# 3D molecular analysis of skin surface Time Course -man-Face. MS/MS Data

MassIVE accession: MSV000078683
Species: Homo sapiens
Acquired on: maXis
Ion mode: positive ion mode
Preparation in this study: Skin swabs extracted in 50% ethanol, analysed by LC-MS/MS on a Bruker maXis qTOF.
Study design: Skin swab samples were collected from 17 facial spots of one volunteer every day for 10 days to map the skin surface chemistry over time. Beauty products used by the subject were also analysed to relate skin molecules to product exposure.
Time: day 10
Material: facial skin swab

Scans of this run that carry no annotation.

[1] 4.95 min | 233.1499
ProductMz | 233.1502 | 231.1383 | 231.1080 | 165.0435 | 111.0931 | 151.1063 | 194.1460 | 119.0861 | 142.9524 | 121.0313 | 191.9392
Intensity | 100 | 26 | 21 | 16 | 15 | 15 | 15 | 14 | 13 | 12 | 11

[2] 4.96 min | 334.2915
ProductMz | 334.2962 | 316.2831 | 317.2814 | 280.2648 | 80.1135 | 103.0503 | 226.9604 | 183.1066 | 102.0546 | 332.2082 | 120.0633 | 250.2416 | 91.9319 | 194.9871 | 279.1702 | 237.2266 | 317.2284 | 115.0720 | 332.3116 | 119.0861 | 223.1833 | 253.0421 | 332.7126 | 298.2743 | 332.2843 | 262.3036 | 264.1992 | 277.1553
Intensity | 100 | 58 | 19 | 17 | 11 | 11 | 11 | 10 | 10 | 9 | 9 | 8 | 8 | 8 | 8 | 8 | 8 | 7 | 7 | 7 | 7 | 7 | 6 | 6 | 6 | 5 | 5 | 5

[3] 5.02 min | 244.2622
ProductMz | 244.2620 | 135.0569 | 165.1816 | 214.1192 | 122.9967 | 112.1466 | 226.2473 | 189.1616 | 162.1110 | 169.1754 | 242.2139 | 194.1902 | 215.9053 | 154.8999
Intensity | 100 | 26 | 23 | 21 | 20 | 19 | 18 | 16 | 14 | 14 | 14 | 13 | 5 | 3

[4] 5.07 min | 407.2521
ProductMz | 405.2565 | 407.2534 | 257.2289 | 161.0914 | 122.0340 | 301.1315 | 341.1360 | 389.2455 | 242.1226 | 338.2609 | 367.1293 | 121.0404 | 360.0478 | 155.1304 | 239.8332 | 341.2728 | 365.1679 | 365.0006 | 347.1736 | 249.1660 | 399.9889 | 389.1566 | 401.0803 | 404.4315 | 309.1660 | 107.0854 | 307.1710 | 403.9833
Intensity | 100 | 52 | 25 | 24 | 23 | 22 | 22 | 21 | 20 | 20 | 19 | 19 | 18 | 17 | 17 | 17 | 14 | 14 | 13 | 12 | 12 | 11 | 11 | 10 | 9 | 9 | 8 | 5

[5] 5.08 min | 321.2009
ProductMz | 321.2050 | 319.1867 | 319.1510 | 300.2997 | 237.8032 | 247.1469 | 255.1709 | 261.1476 | 230.1076 | 305.2103 | 178.1235 | 245.1235 | 252.8142 | 273.1869 | 288.1569 | 278.2133 | 319.2913 | 203.1102 | 262.2230 | 265.1770 | 264.2347 | 161.0889 | 189.1698
Intensity | 100 | 73 | 51 | 31 | 30 | 30 | 28 | 28 | 27 | 26 | 26 | 25 | 24 | 24 | 24 | 22 | 22 | 21 | 21 | 19 | 18 | 17 | 15

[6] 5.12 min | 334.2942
ProductMz | 334.2962 | 316.2850 | 317.2863 | 277.1388 | 298.2855 | 332.2771 | 299.2694 | 332.2517 | 288.9853 | 128.0742 | 165.1586 | 237.1561 | 248.1084 | 266.2379 | 277.2150 | 208.1102 | 254.9580 | 280.9188 | 287.2387 | 319.1989 | 278.2034 | 105.0316 | 156.9728 | 316.6792 | 332.3279 | 237.0764 | 174.9239 | 317.9342
Intensity | 100 | 12 | 12 | 9 | 8 | 8 | 7 | 7 | 7 | 7 | 7 | 7 | 7 | 7 | 6 | 5 | 5 | 5 | 5 | 5 | 5 | 5 | 5 | 5 | 5 | 5 | 4 | 4

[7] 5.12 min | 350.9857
ProductMz | 348.9882 | 350.9880 | 349.2010 | 274.9742 | 341.7584 | 340.7473 | 223.0941 | 304.1750 | 215.0202 | 267.1545 | 349.1511 | 247.0280 | 272.9774 | 273.1507 | 347.7970 | 139.0130 | 190.1237 | 308.1346 | 338.0450 | 273.9868 | 334.1809 | 225.1142 | 271.9186 | 284.1974 | 179.8997 | 315.1404 | 168.0384 | 306.7073
Intensity | 100 | 42 | 32 | 26 | 22 | 22 | 20 | 19 | 17 | 17 | 17 | 15 | 15 | 15 | 15 | 14 | 14 | 14 | 14 | 13 | 13 | 12 | 12 | 12 | 11 | 10 | 10 | 10

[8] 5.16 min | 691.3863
ProductMz | 691.3830 | 662.7057 | 547.2787 | 592.9454 | 468.9232 | 275.1441 | 638.0389 | 473.1001 | 256.8170 | 330.3024 | 437.2060 | 410.1831 | 415.2372 | 336.4073 | 348.2384 | 358.8324 | 656.2352 | 391.1927 | 689.4699 | 240.1567 | 159.0818 | 307.2859 | 347.2215 | 372.1340 | 630.3853 | 209.1101 | 223.2009 | 511.8139
Intensity | 100 | 12 | 12 | 11 | 11 | 11 | 11 | 10 | 10 | 10 | 9 | 9 | 9 | 9 | 9 | 9 | 8 | 8 | 8 | 8 | 8 | 8 | 8 | 8 | 8 | 7 | 7 | 7

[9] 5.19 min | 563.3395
ProductMz | 563.3439 | 561.3413 | 465.2968 | 424.7324 | 559.9811 | 560.6313 | 235.8213 | 320.1877 | 309.1727 | 243.9405 | 497.2137 | 503.3034 | 445.2452 | 255.1706 | 447.2748 | 413.1713 | 561.5364 | 222.9099 | 469.3110 | 253.1336 | 125.1337 | 319.1913 | 527.2602 | 165.0868 | 373.1905 | 479.1016 | 560.4428 | 352.2766
Intensity | 100 | 57 | 56 | 40 | 36 | 34 | 32 | 32 | 31 | 31 | 31 | 31 | 29 | 28 | 28 | 27 | 27 | 26 | 25 | 25 | 24 | 24 | 24 | 23 | 23 | 23 | 22 | 20

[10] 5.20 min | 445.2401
ProductMz | 445.2406 | 443.2268 | 413.1753 | 324.1746 | 412.0110 | 427.7237 | 171.1362 | 182.1246 | 321.0752 | 423.3348 | 129.0467 | 403.8588 | 411.2963 | 204.9379 | 223.1562 | 243.1218 | 263.1356 | 415.2330 | 434.2147 | 442.2266 | 323.2507 | 355.1771 | 442.3271 | 217.7514 | 379.1738 | 428.2384
Intensity | 100 | 8 | 7 | 6 | 6 | 6 | 6 | 6 | 5 | 5 | 5 | 5 | 5 | 5 | 5 | 5 | 5 | 5 | 5 | 5 | 4 | 4 | 4 | 4 | 4 | 4

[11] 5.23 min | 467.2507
ProductMz | 467.2532 | 171.1350 | 331.1787 | 465.2641 | 393.2033 | 205.1434 | 207.1294 | 250.1818 | 188.0956 | 197.1050 | 464.7437 | 133.0895 | 465.1843 | 160.0549 | 172.1330 | 395.2186 | 408.2710 | 465.3489 | 177.1076 | 221.1364 | 442.2606 | 464.2548 | 227.0863 | 424.9790 | 464.3233 | 140.0710 | 173.1427 | 380.2795
Intensity | 100 | 9 | 4 | 4 | 3 | 3 | 3 | 3 | 3 | 3 | 3 | 3 | 3 | 3 | 3 | 3 | 3 | 2 | 2 | 2 | 2 | 2 | 2 | 2 | 2 | 2 | 2 | 2

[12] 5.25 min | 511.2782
ProductMz | 511.2801 | 509.2572 | 133.0866 | 234.0918 | 306.1568 | 318.2501 | 262.8938 | 359.2098 | 283.1582 | 283.7782 | 117.0941 | 228.9587 | 472.8538 | 481.2654 | 252.1216 | 443.2405 | 495.3343 | 253.2131 | 465.8428 | 265.1640 | 349.1790 | 509.3274 | 273.1770 | 330.1761 | 379.8062 | 454.3632 | 347.1810 | 508.8110
Intensity | 100 | 10 | 10 | 10 | 10 | 10 | 9 | 9 | 9 | 9 | 9 | 9 | 9 | 8 | 8 | 8 | 8 | 7 | 7 | 7 | 7 | 7 | 7 | 7 | 6 | 6 | 6 | 6

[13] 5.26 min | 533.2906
ProductMz | 533.2883 | 531.6940 | 531.3403 | 496.3669 | 265.1608 | 275.1147 | 291.1649 | 318.1507 | 522.2866 | 530.2859 | 317.1740 | 334.1808 | 467.2528 | 531.2288 | 171.1408 | 215.1427 | 399.1096 | 531.2586 | 530.3593 | 332.1210 | 397.2708 | 245.1360 | 319.1348 | 511.3012 | 465.0226 | 213.9445 | 235.0825 | 407.0654
Intensity | 100 | 20 | 17 | 15 | 14 | 14 | 13 | 13 | 13 | 13 | 12 | 12 | 12 | 12 | 12 | 12 | 12 | 12 | 11 | 11 | 11 | 10 | 10 | 10 | 10 | 9 | 9 | 9

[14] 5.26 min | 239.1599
ProductMz | 237.1162 | 92.9499 | 198.9676 | 137.0968 | 195.9081 | 237.1836 | 165.0384 | 151.1136 | 237.1407 | 223.2487 | 220.0958
Intensity | 100 | 79 | 78 | 72 | 72 | 67 | 57 | 55 | 55 | 21 | 10

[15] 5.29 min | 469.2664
ProductMz | 469.2697 | 467.7442 | 459.8781 | 138.1017 | 467.2497 | 368.1826 | 466.9431 | 398.8711 | 287.1712 | 251.1523 | 324.3219 | 466.4014 | 125.0871 | 451.3941 | 457.1718 | 401.0564 | 275.1312 | 423.2984 | 425.0816 | 401.7502 | 424.4827 | 467.5067 | 425.9314 | 396.4818
Intensity | 100 | 37 | 22 | 20 | 20 | 17 | 16 | 15 | 14 | 14 | 13 | 13 | 12 | 12 | 11 | 11 | 9 | 9 | 8 | 7 | 7 | 5 | 4 | 3

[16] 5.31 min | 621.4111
ProductMz | 602.0923 | 597.9970 | 585.3663 | 608.5854 | 306.1568 | 431.0152 | 209.1134 | 435.1571 | 526.0276 | 419.1972 | 128.9496 | 317.2000 | 443.1484 | 352.2690 | 389.2705 | 462.2456 | 618.3433 | 198.8076 | 477.2351 | 555.0146 | 619.3404 | 393.2191 | 431.0814 | 594.9153 | 305.1407 | 559.2473 | 366.2603 | 416.2643
Intensity | 100 | 99 | 85 | 76 | 72 | 62 | 61 | 59 | 58 | 55 | 54 | 53 | 51 | 45 | 45 | 43 | 43 | 41 | 39 | 36 | 36 | 35 | 35 | 34 | 30 | 28 | 27 | 27

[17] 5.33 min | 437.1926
ProductMz | 435.2757 | 437.1924 | 381.2581 | 151.0940 | 309.2079 | 295.1962 | 415.1927 | 128.9473 | 285.1913 | 370.3126 | 137.1070 | 362.0519 | 435.1985 | 119.0817 | 247.1405 | 193.0824 | 435.2475 | 349.2235 | 308.2602 | 343.1651 | 405.2362 | 303.1482 | 391.1535 | 171.0340 | 309.9117 | 382.9855 | 329.2327 | 269.1881
Intensity | 100 | 100 | 62 | 59 | 54 | 51 | 51 | 50 | 49 | 49 | 48 | 48 | 48 | 44 | 44 | 43 | 43 | 41 | 40 | 38 | 38 | 37 | 37 | 36 | 36 | 32 | 31 | 30

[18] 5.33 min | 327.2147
ProductMz | 327.2117 | 264.2799 | 155.1502 | 267.1316 | 98.9816 | 264.2281 | 174.9922 | 325.2808 | 209.1277 | 260.1193 | 279.2233 | 171.0079 | 310.2727 | 294.2702 | 271.1641 | 325.1682 | 214.9208 | 285.2720 | 287.9608 | 312.2672 | 325.2220 | 268.2681 | 325.3189 | 309.9923 | 303.0616
Intensity | 100 | 72 | 71 | 55 | 53 | 52 | 48 | 48 | 47 | 47 | 47 | 42 | 42 | 39 | 37 | 35 | 34 | 33 | 33 | 31 | 31 | 28 | 20 | 19 | 18

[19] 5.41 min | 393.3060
ProductMz | 393.3036 | 111.0784 | 110.0723 | 110.1135 | 215.0988 | 166.0703 | 288.2817 | 335.2256 | 391.2067 | 335.3179 | 356.2546 | 156.0725 | 276.8967 | 269.2632 | 285.7730 | 101.0239 | 171.0834 | 269.8056 | 353.7796 | 225.1439 | 335.2943 | 160.9651 | 109.1029 | 109.9068 | 377.2155 | 121.1013 | 391.2579 | 287.1036
Intensity | 100 | 22 | 18 | 18 | 16 | 16 | 15 | 15 | 15 | 15 | 15 | 14 | 14 | 14 | 14 | 14 | 14 | 13 | 13 | 13 | 12 | 12 | 12 | 12 | 12 | 11 | 11 | 11

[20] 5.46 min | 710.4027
ProductMz | 710.4000 | 199.1695 | 699.4243 | 199.1302 | 160.0950 | 663.8382 | 700.9009 | 327.1653 | 645.2581 | 632.3204 | 442.3018 | 338.7291 | 351.2818 | 145.0324 | 306.8498 | 699.9033 | 415.2573 | 613.1298 | 151.0327 | 308.1795 | 97.1250 | 158.9637 | 706.4000 | 383.1799 | 399.1887 | 585.5485 | 644.3636 | 645.8700
Intensity | 100 | 53 | 30 | 20 | 19 | 19 | 18 | 18 | 18 | 17 | 17 | 16 | 16 | 16 | 15 | 15 | 15 | 15 | 14 | 14 | 14 | 14 | 14 | 13 | 13 | 13 | 13 | 13

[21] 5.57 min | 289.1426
ProductMz | 144.8910 | 278.2196 | 269.2696 | 173.1042 | 187.0650 | 155.0559 | 203.1582 | 271.1639 | 270.1522 | 287.1911 | 273.2162 | 129.0693 | 261.1473 | 251.2057
Intensity | 100 | 96 | 84 | 82 | 82 | 76 | 63 | 57 | 53 | 47 | 41 | 31 | 29 | 12

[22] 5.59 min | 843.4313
ProductMz | 311.1252 | 142.9349 | 745.7614 | 312.1272 | 673.2303 | 831.6855 | 123.0408 | 316.3284 | 841.8124 | 541.3331 | 370.2781 | 751.2392 | 831.9898 | 841.4662 | 119.0817 | 841.1600 | 578.3997 | 590.3411 | 599.2753 | 611.3328 | 348.2088 | 143.9368 | 327.2099 | 329.1461 | 331.1495 | 830.4462 | 333.1554 | 477.3087
Intensity | 100 | 14 | 13 | 13 | 12 | 12 | 11 | 11 | 10 | 10 | 10 | 10 | 10 | 10 | 9 | 9 | 9 | 9 | 9 | 9 | 9 | 9 | 9 | 8 | 8 | 8 | 8 | 7

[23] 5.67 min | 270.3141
ProductMz | 270.3112 | 268.1963 | 92.0578 | 234.2013 | 131.0850 | 142.1348 | 165.1636 | 209.1881 | 127.0715 | 205.2002 | 215.1718 | 268.1557 | 163.1491 | 236.9444 | 232.0073 | 169.1520
Intensity | 100 | 70 | 65 | 60 | 57 | 57 | 57 | 56 | 55 | 45 | 45 | 45 | 44 | 35 | 19 | 12

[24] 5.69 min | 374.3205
ProductMz | 372.3121 | 314.2385 | 231.1382 | 255.2248 | 245.1577 | 313.2283 | 234.0735 | 356.2735 | 217.1353 | 179.8569 | 305.2102 | 367.3046 | 371.1826 | 236.2313 | 257.2352 | 336.2870 | 336.3418 | 181.9637 | 372.2187 | 371.3667 | 140.1110 | 251.0103 | 344.2426
Intensity | 100 | 14 | 11 | 10 | 10 | 10 | 10 | 10 | 10 | 9 | 9 | 9 | 9 | 8 | 8 | 8 | 7 | 7 | 7 | 7 | 5 | 5 | 5

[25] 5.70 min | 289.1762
ProductMz | 289.1769 | 287.1915 | 107.0834 | 129.1102 | 287.2725 | 248.1335 | 220.9352 | 273.1771 | 166.8562 | 264.0989 | 255.0629 | 189.2233
Intensity | 100 | 17 | 12 | 12 | 12 | 11 | 10 | 10 | 9 | 9 | 7 | 1

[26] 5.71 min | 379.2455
ProductMz | 379.2477 | 311.1265 | 347.6782 | 338.1695 | 265.1771 | 363.2499 | 312.1373 | 106.9043 | 301.2939 | 296.1649 | 377.2289 | 236.2161 | 311.0552 | 300.8622 | 310.8166 | 205.1178 | 250.1472 | 149.9781 | 311.1676 | 329.1463 | 377.1849 | 292.9200 | 301.1902 | 237.1132 | 137.1025 | 137.0628 | 239.0448
Intensity | 100 | 71 | 32 | 27 | 24 | 24 | 24 | 23 | 23 | 22 | 21 | 20 | 19 | 19 | 18 | 18 | 18 | 17 | 17 | 17 | 17 | 16 | 16 | 15 | 14 | 11 | 8

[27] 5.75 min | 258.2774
ProductMz | 258.2792 | 256.3049 | 239.2019 | 129.0989 | 158.9641 | 83.0201 | 201.1917 | 240.2743 | 256.2436 | 178.9826 | 202.1584 | 192.0221 | 224.2849
Intensity | 100 | 15 | 12 | 10 | 9 | 9 | 9 | 8 | 7 | 6 | 6 | 5 | 5

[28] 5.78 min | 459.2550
ProductMz | 459.2559 | 199.1739 | 156.1460 | 180.9958 | 393.1282 | 401.1998 | 260.1643 | 162.1085 | 266.0365 | 396.1687 | 393.2072 | 432.1646 | 457.2611 | 264.1991 | 375.1928 | 455.5136 | 148.9221 | 261.2248 | 305.2068 | 337.1015 | 414.8969 | 273.1111 | 457.3037 | 396.9495 | 452.1513 | 200.1766 | 456.2020 | 178.1553
Intensity | 100 | 6 | 3 | 3 | 3 | 3 | 3 | 3 | 3 | 3 | 3 | 3 | 3 | 3 | 3 | 3 | 3 | 3 | 3 | 3 | 2 | 2 | 2 | 2 | 2 | 2 | 2 | 2

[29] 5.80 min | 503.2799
ProductMz | 503.2815 | 501.2850 | 174.0009 | 343.1908 | 135.0869 | 196.1002 | 246.0434 | 480.9288 | 304.9284 | 265.2124 | 461.2530 | 474.5731 | 215.0871 | 343.1429 | 447.2929 | 305.2100 | 329.2037 | 485.2858 | 487.2477 | 199.1780 | 263.1970 | 337.1597 | 235.2044 | 265.1768 | 305.1561 | 357.2318 | 361.8246 | 478.2134
Intensity | 100 | 17 | 14 | 13 | 13 | 12 | 12 | 12 | 11 | 11 | 11 | 11 | 11 | 11 | 11 | 10 | 10 | 10 | 10 | 10 | 10 | 10 | 9 | 9 | 9 | 9 | 9 | 9

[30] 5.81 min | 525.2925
ProductMz | 525.2954 | 505.2824 | 273.1142 | 522.7911 | 417.3081 | 176.1551 | 227.1971 | 345.8876 | 165.9446 | 345.1292 | 437.3641 | 127.0782 | 331.1747 | 522.2679 | 504.2863 | 99.0410 | 195.1342 | 199.1683 | 514.3024 | 151.0792 | 268.1147 | 200.1764 | 349.1787 | 459.2760 | 293.2160 | 309.1062 | 324.1388 | 448.2405
Intensity | 100 | 56 | 53 | 53 | 46 | 45 | 45 | 45 | 42 | 42 | 40 | 39 | 38 | 38 | 37 | 37 | 36 | 36 | 33 | 32 | 32 | 31 | 30 | 30 | 30 | 30 | 30 | 28
